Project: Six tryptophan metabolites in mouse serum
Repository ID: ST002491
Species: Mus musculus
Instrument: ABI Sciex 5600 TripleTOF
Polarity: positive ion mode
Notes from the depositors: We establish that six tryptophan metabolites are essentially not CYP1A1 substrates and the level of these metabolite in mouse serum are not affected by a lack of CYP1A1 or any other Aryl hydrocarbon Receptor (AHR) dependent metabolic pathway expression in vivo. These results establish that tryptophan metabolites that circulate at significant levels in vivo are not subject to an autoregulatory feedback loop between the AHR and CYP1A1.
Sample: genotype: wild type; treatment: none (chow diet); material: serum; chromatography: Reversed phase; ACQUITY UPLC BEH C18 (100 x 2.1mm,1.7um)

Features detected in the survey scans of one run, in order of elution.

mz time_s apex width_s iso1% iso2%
158.9607 570 1.1e3 109 - -
507.3115 570 4.3e2 21 - -
335.1271 570 3.7e2 26 - -
413.1777 570 3.2e2 16 - -
186.9559 570 2.0e2 26 - -
279.0919 570 1.7e2 16 - -
201.1120 570 1.5e2 16 - -
62.8655 570 1.4e2 44 - -
77.3423 570 1.3e2 23 - -
145.9279 570 1.1e2 18 - -
368.2097 572 4.3e2 13 - -
207.1365 572 2.2e2 8 - -
309.1680 572 1.8e2 31 - -
449.2510 572 1.6e2 16 - -
315.1811 572 1.6e2 21 - -
273.1077 572 1.4e2 23 - -
417.2464 572 1.3e2 16 - -
129.0901 572 1.3e2 21 - -
621.3012 572 9.2e1 23 - -
315.0864 575 8.8e2 8 - -
317.0879 575 7.6e2 8 - -
225.1480 575 7.5e2 8 - -
496.2708 575 6.2e2 16 34 -
288.0384 575 4.3e2 13 - -
333.8840 575 4.0e2 13 - -
111.0804 575 3.0e2 10 - -
546.3803 575 1.1e2 13 - -
116.0695 575 1.0e2 18 - -
255.1194 575 9.0e1 21 - -
263.1243 578 1.1e3 13 - -
297.1662 578 5.6e2 16 - -
223.1322 578 3.7e2 18 - -
537.2645 578 3.7e2 13 - -
235.1324 578 3.6e2 13 - -
551.3404 578 3.5e2 21 34 -
713.4296 578 3.4e2 18 - -
461.2704 578 2.6e2 10 - -
331.2102 578 2.0e2 31 - -
163.0746 578 1.6e2 18 - -
173.0771 578 1.4e2 26 - -
143.9587 578 1.4e2 26 - -
529.3550 578 1.4e2 13 - -
367.1688 578 1.3e2 23 - -
72.9365 578 1.2e2 88 - -
350.0597 578 1.2e2 13 - -
514.2807 580 3.6e2 13 - -
390.2224 580 2.5e2 13 - -
221.1527 580 1.2e2 21 - -
81.9372 580 6.3e1 36 - -
139.1115 583 2.4e2 39 - -
163.1110 585 9.1e2 10 - -
369.1871 585 5.2e2 13 - -
323.1806 585 8.4e1 10 - -
595.3653 588 4.1e2 23 40 -
191.1058 588 2.3e2 10 - -
412.2331 588 2.3e2 13 - -
253.1402 588 1.8e2 16 - -
311.1471 591 4.3e2 16 - -
125.0949 593 4.1e2 10 - -
639.3886 593 3.9e2 18 - -
157.1222 593 2.7e2 16 - -
389.2507 596 5.9e2 10 - -
191.1278 596 5.0e2 10 - -
505.2986 596 3.5e2 16 - -
536.2606 596 3.2e2 13 - -
190.9325 596 2.6e2 23 - -
140.0677 596 2.0e2 65 - -
392.2882 596 2.0e2 10 - -
565.3130 596 8.3e1 23 - -
90.5063 596 7.4e1 18 - -
496.2707 598 5.8e2 13 - -
124.9642 598 3.3e2 96 - -
758.5689 598 2.9e2 28 - -
208.9429 598 2.7e2 21 - -
217.1063 598 2.3e2 39 - -
195.9109 598 1.8e2 23 - -
69.9927 598 1.3e2 39 - -
145.9541 598 1.2e2 10 - -
307.1494 598 1.2e2 36 - -
335.1235 601 2.6e2 47 - -
293.1370 601 2.5e2 13 - -
369.1900 601 2.5e2 16 - -
84.9949 601 1.8e2 36 - -
413.2651 601 1.7e2 36 - -
126.9604 601 1.6e2 41 - -
82.9964 601 1.2e2 26 - -
683.4151 604 3.6e2 16 - -
806.5648 604 3.4e2 21 - -
353.2014 604 2.4e2 16 - -
321.1268 604 1.6e2 26 - -
128.9502 604 1.5e2 18 - -
124.0861 604 1.5e2 96 - -
403.1848 604 1.4e2 26 - -
473.3244 604 1.1e2 16 - -
972.0270 606 1.3e3 8 - -
972.4761 606 1.2e3 10 - -
972.5906 606 9.3e2 10 - -
929.8589 606 8.4e2 10 - -
932.4644 606 7.1e2 16 - -
972.6984 606 5.5e2 8 - -
425.1663 606 3.9e2 10 - -
151.0748 606 3.4e2 13 - -
233.1512 606 1.0e2 21 - -
383.2031 609 1.2e3 10 - -
361.1857 609 8.4e2 13 - -
932.2660 609 8.1e2 10 86 -
946.3699 609 5.4e2 8 - -
369.3509 609 3.8e2 47 - -
255.1586 609 2.5e2 26 - -
933.9648 609 1.8e2 16 - -
159.9623 609 1.3e2 52 - -
727.4379 611 3.8e2 16 - -
297.1305 611 3.6e2 10 - -
366.1391 611 2.9e2 23 - -
375.2173 611 2.2e2 16 - -
193.1206 611 1.4e2 31 - -
186.9562 611 1.3e2 28 - -
295.1513 617 1.2e3 18 - -
273.1701 617 3.4e2 21 - -
229.1424 619 6.6e2 26 - -
521.3276 619 2.2e2 8 - -
236.1615 622 9.6e2 10 - -
214.1796 622 5.4e2 10 - -
988.1443 624 1.4e3 18 176 -
874.0286 624 1.3e3 8 - -
975.5828 624 1.3e3 16 - -
875.4272 624 1.2e3 10 124 -
972.3634 624 1.1e3 13 - -
975.9127 624 1.1e3 16 216 -
975.0268 624 1.1e3 23 204 -
972.2530 624 9.0e2 8 - -
988.9231 624 8.8e2 13 - -
877.7211 624 8.8e2 10 - -
875.3245 624 8.5e2 23 - -
989.0376 624 7.2e2 8 - -
978.7974 624 6.9e2 13 - -
969.8125 624 6.7e2 21 - -
978.0248 624 6.7e2 10 - -
980.3559 624 6.3e2 21 - -
978.6879 624 6.2e2 23 - -
981.1313 624 6.0e2 16 - -
974.3615 624 5.9e2 13 - -
977.4691 624 4.9e2 18 - -
987.9175 624 4.9e2 8 - -
978.5771 624 4.7e2 16 - -
980.1267 624 4.6e2 16 - -
979.3485 624 4.6e2 21 - -
981.2406 624 4.6e2 16 - -
877.6249 624 4.5e2 16 - -
979.2493 624 4.4e2 16 - -
984.9142 624 3.2e2 18 - -
935.5706 627 8.6e2 8 - -
973.9256 627 3.9e2 21 - -
958.4687 627 3.3e2 18 - -
985.2331 627 3.0e2 18 - -
981.0142 627 3.0e2 21 - -
977.5091 627 1.9e2 21 - -
989.4632 627 1.9e2 21 - -
966.3565 629 8.4e2 16 - -
393.2230 629 3.0e2 28 - -
982.6813 629 2.4e2 16 - -
986.4733 632 1.3e3 10 104 -
974.6912 632 1.1e3 26 - -
986.3592 632 1.0e3 18 161 -
973.5792 632 9.8e2 18 - -
874.1280 632 9.2e2 16 - -
973.8024 632 7.9e2 16 - -
874.2296 632 7.1e2 16 - -
975.0153 632 6.9e2 16 - -
877.1215 632 6.2e2 13 - -
978.4643 632 6.1e2 18 - -
966.6948 632 5.6e2 13 - -
980.6766 632 5.1e2 18 - -
989.1473 632 4.8e2 16 - -
983.1281 632 4.8e2 21 66 -
992.9077 632 3.9e2 16 - -
987.2600 632 3.1e2 16 - -
968.0247 635 1.4e3 16 - -
971.4713 635 1.2e3 16 - -
973.6919 635 6.6e2 23 88 -
975.7939 635 3.3e2 21 - -
969.6877 635 3.1e2 10 - -
383.2029 637 9.2e2 10 - -
980.5715 637 5.4e2 21 - -
980.9133 637 3.8e2 18 - -
985.9139 637 3.5e2 26 - -
171.1011 640 1.3e3 16 - -
302.1760 640 6.2e2 13 - -
758.5679 642 8.7e2 10 - -
500.2972 642 5.2e2 16 - -
265.1423 642 4.4e2 8 - -
225.1483 642 2.4e2 8 - -
53.0131 642 1.6e2 91 - -
143.9587 642 1.2e2 10 - -
71.9289 645 1.2e2 80 - -
583.2526 648 1.3e3 10 - -
325.1618 648 6.0e2 21 - -
519.3169 648 2.5e2 10 - -
353.2294 650 1.8e2 13 - -
307.1507 650 1.0e2 31 - -
